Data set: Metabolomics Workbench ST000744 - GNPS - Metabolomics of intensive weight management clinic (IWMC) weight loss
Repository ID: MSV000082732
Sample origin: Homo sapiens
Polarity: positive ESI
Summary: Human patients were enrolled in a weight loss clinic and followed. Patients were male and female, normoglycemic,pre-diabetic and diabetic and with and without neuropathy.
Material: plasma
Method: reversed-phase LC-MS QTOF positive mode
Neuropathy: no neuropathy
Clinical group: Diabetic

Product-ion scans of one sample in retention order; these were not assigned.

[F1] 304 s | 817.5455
163.1119 51
219.1750 102
470.2225 44
526.2955 28
576.2678 119
614.3412 20
632.3340 222
638.4712 35
688.3978 653
697.5132 36
697.5416 59
713.4896 34
744.4634 154
759.5795 44
800.5172 55
817.5507 999

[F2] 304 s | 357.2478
55.0576 40
104.1108 52
109.0981 21
135.1232 24
162.9448 203
184.0733 27
215.1740 20
222.0220 116
236.2415 78
264.2714 66
296.9552 23
304.3115 24
339.2794 25
339.3015 37
340.3098 25
340.3594 649
348.2490 312
357.2475 999

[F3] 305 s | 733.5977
184.0731 236
675.5448 999
733.5968 210

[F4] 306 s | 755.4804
184.0745 72
514.4586 171
638.4537 369
697.5234 999

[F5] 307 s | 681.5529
59.0621 7
453.1263 7
468.4680 12
492.4897 9
498.4871 121
509.1847 18
565.2524 21
621.3099 105
622.4772 239
664.4698 9
681.5532 999

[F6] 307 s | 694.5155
448.7830 21
474.4734 54
492.4792 59
579.5322 601
654.4194 23
664.9814 53
694.5186 999

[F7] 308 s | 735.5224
184.0720 180
185.0772 62
514.4373 30
638.4494 63
676.4746 45
676.5310 58
676.5569 113
677.5513 999
697.5272 162
705.5116 89

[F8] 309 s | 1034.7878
413.2697 160
414.2684 131
514.4776 76
515.4686 33
638.4483 166
638.4843 37
643.2809 137
643.3057 120
644.2821 165
644.3112 77
697.5275 999
698.5297 93
698.5573 36
816.5739 70
856.5452 78
1026.4012 38
1034.7974 586

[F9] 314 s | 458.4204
88.1137 13
98.0980 18
111.0453 10
153.0269 7
156.1362 30
174.1462 110
180.9834 10
315.1701 19
325.3109 103
423.3737 47
423.3978 11
440.3883 34
440.4277 15
441.3182 11
441.3325 22
441.3859 34
441.4066 25
458.4217 999

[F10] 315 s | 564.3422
203.1495 31
219.1729 437
260.1673 171
346.1754 211
413.3236 52
547.3539 43
547.4035 65
564.3488 999

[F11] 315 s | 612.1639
207.0316 229
223.0610 409
265.0242 33
266.9889 67
281.0529 999
297.0846 825
299.0591 86
355.0730 989
371.1024 170
373.0837 98
595.1354 487
612.1617 942

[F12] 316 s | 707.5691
494.4909 18
500.4836 8
518.5000 15
524.5010 120
648.4910 188
705.3034 6
707.5689 999

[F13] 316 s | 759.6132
184.0733 226
701.5601 999
759.6108 231

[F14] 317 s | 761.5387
184.0727 140
185.0761 44
219.1747 97
632.3345 35
688.3995 45
702.5638 128
703.5655 999
723.5414 83
731.5185 45
744.4648 35
761.5280 268

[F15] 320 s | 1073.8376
540.4458 37
540.4885 37
664.4622 63
665.4820 33
723.5456 999
724.5450 116

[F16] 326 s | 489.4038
59.0631 107
99.0906 23
131.0842 11
133.0908 11
137.0563 8
204.9819 24
317.0864 8
317.1077 29
377.1161 23
377.1367 14
431.3741 14
454.3771 30
489.4056 999

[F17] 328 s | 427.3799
71.0879 37
95.0909 76
97.1012 77
105.0280 62
121.1050 125
139.1097 204
149.1037 43
167.1145 34
185.1157 999
203.1264 62
297.2435 253
315.2587 154
324.3238 47
410.4046 115
427.3777 674

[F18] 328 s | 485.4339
59.0624 284
184.0772 18
271.2866 55
344.1952 33
436.3775 28
467.4059 10
485.4269 999

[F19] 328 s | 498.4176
165.0909 833
193.0847 196
211.0924 190
211.1035 149
372.9556 39
372.9829 49
438.3079 32
463.3754 999
463.4483 49
481.3725 66
481.4282 61
481.4596 94
498.4133 565

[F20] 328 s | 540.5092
59.0632 165
88.1076 19
145.1014 8
262.1210 5
264.2827 5
464.4461 14
523.4055 8
523.4191 23
523.4373 46
540.5132 999

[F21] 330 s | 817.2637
59.0623 65
179.1073 125
184.0718 41
219.1736 310
220.1773 42
233.1865 52
234.1918 45
318.1748 41
470.2373 38
480.2773 39
536.3613 29
582.3638 31
632.3565 38
688.3909 40
688.4138 30
711.5742 34
730.5499 239
743.5596 28
749.5603 62
757.4136 35
758.4005 28
758.4355 35
758.4744 28
759.5550 51
759.5887 101
800.5178 284
800.5764 32
817.2568 999

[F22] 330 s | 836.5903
184.0729 140
651.5311 60
651.5598 67
776.5150 111
778.5413 999
836.5898 419

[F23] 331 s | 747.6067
184.0742 336
301.1435 27
469.3286 45
689.5586 679
741.5469 23
747.6027 999

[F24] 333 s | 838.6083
184.0730 118
753.5204 110
753.5551 34
780.5535 999
838.6036 438

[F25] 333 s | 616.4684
104.1085 22
557.1603 25
557.3908 356
581.4706 19
616.4672 999

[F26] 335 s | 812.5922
184.0733 113
752.5107 32
754.5389 999
812.5953 547

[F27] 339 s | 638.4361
223.0508 39
335.1806 31
453.1345 31
509.1870 200
565.2469 188
621.3096 999
638.4358 88

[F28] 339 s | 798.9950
149.0249 97
184.0731 999
185.0694 127
391.2632 128
391.2737 128
391.2870 387
391.3173 79
614.5364 198
680.4810 104
740.4908 145
740.5254 271

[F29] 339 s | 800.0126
149.0249 62
167.0297 66
184.0743 999
185.0742 52
219.1710 278
391.2834 173
391.3047 152
392.2802 114
392.2932 266
393.2784 51
476.3027 84
617.4438 32
741.4496 104
742.4567 104
796.5419 108
798.0344 144
800.0204 534

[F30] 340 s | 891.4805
184.0707 56
327.2936 71
611.3334 104
613.5161 222
614.5227 999
726.4438 51
737.5518 36
778.5250 54
804.5530 596
806.5067 329
806.5682 93
829.5102 63
831.4758 94
831.5086 73
833.5747 201
833.6047 74
874.5529 300
874.6604 34

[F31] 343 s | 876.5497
184.0756 7
577.5237 16
599.4982 7
603.5320 6
671.4910 9
693.4910 115
756.5446 10
758.5568 14
778.5409 55
794.5248 7
816.5085 7
817.4775 102
818.5251 9
818.5581 12
858.6077 6
873.7434 5
876.5501 999

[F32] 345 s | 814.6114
184.0727 158
755.4634 32
756.5560 999

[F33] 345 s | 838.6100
184.0728 102
780.5542 999
838.6086 210

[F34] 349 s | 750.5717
184.0732 189
609.4739 7
703.5806 175
750.5621 999

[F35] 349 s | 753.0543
184.0734 368
524.3060 31
542.4886 111
619.4750 109
666.4901 172
703.5737 850
704.5726 42
725.5579 999
726.5509 45
743.4639 140
753.0510 270

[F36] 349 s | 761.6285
184.0732 222
703.5766 999
761.6188 190

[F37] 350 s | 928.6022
651.5333 999
911.5619 155
928.5980 247

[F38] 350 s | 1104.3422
184.0732 141
542.4911 72
666.4843 43
703.5779 999
704.5789 101
725.5652 915
726.5408 36
726.5637 110
780.5488 104
802.5441 149
1104.3394 592

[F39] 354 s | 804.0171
146.9809 45
184.0730 221
413.2688 55
599.5029 102
620.4763 89
621.4857 485
744.4621 79
744.5546 65
745.4801 613
745.5556 999
746.5677 76
782.5588 33

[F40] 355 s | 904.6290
341.3051 56
627.5350 999
887.5665 184

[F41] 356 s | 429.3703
59.0638 29
97.1027 11
135.0851 10
137.0936 37
149.0947 27
163.1080 49
164.0813 16
165.0883 277
173.0939 16
175.1170 15
177.0893 40
191.1015 23
191.1122 15
205.1205 24
219.1364 32
229.2032 8
233.1519 8
275.1973 18
289.2139 28
359.2941 10
387.3566 22
401.3324 16
412.3984 17
421.2984 23
429.3745 999

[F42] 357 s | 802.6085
146.9811 31
184.0738 166
219.1741 100
220.1787 48
597.4937 79
619.4716 753
743.4655 795
744.5588 999
799.9914 30

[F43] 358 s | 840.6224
184.0731 113
782.5724 999
840.6158 321

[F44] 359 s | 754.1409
146.9821 114
184.0734 59
549.4844 215
568.5112 40
569.5042 61
570.5196 140
571.4755 672
693.5088 51
694.5084 213
695.4675 999
751.5781 59
752.5792 67

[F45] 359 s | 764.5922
184.0735 247
337.2749 78
579.5378 68
623.5060 999
706.5419 536
751.5789 45

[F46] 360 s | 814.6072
184.0734 187
627.5417 42
628.5444 57
629.5424 296
673.5147 89
756.5551 999

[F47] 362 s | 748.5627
184.0734 951
185.0815 92
185.1415 92
311.3020 159
385.2742 44
386.2777 44
607.5116 999
690.5501 887

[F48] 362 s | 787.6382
184.0742 661
185.0828 156
186.0769 89
550.3193 44
727.5768 201
728.4908 50
729.5828 999
785.0471 35

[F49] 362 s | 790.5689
184.0733 129
732.5555 999

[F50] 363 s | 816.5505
184.0724 499
185.0773 34
603.5254 41
627.5322 140
630.5597 40
631.5272 43
633.4918 90
733.5632 87
757.4782 66
758.5422 33
758.5671 124
769.5040 31
804.5449 35
804.5783 53
806.5721 425
807.5746 999
808.5845 815
809.5510 43
809.5958 257

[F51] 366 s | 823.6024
184.0730 129
185.0776 17
765.5616 61
765.5987 12
806.5706 287
807.5587 10
807.5862 17
823.6028 999
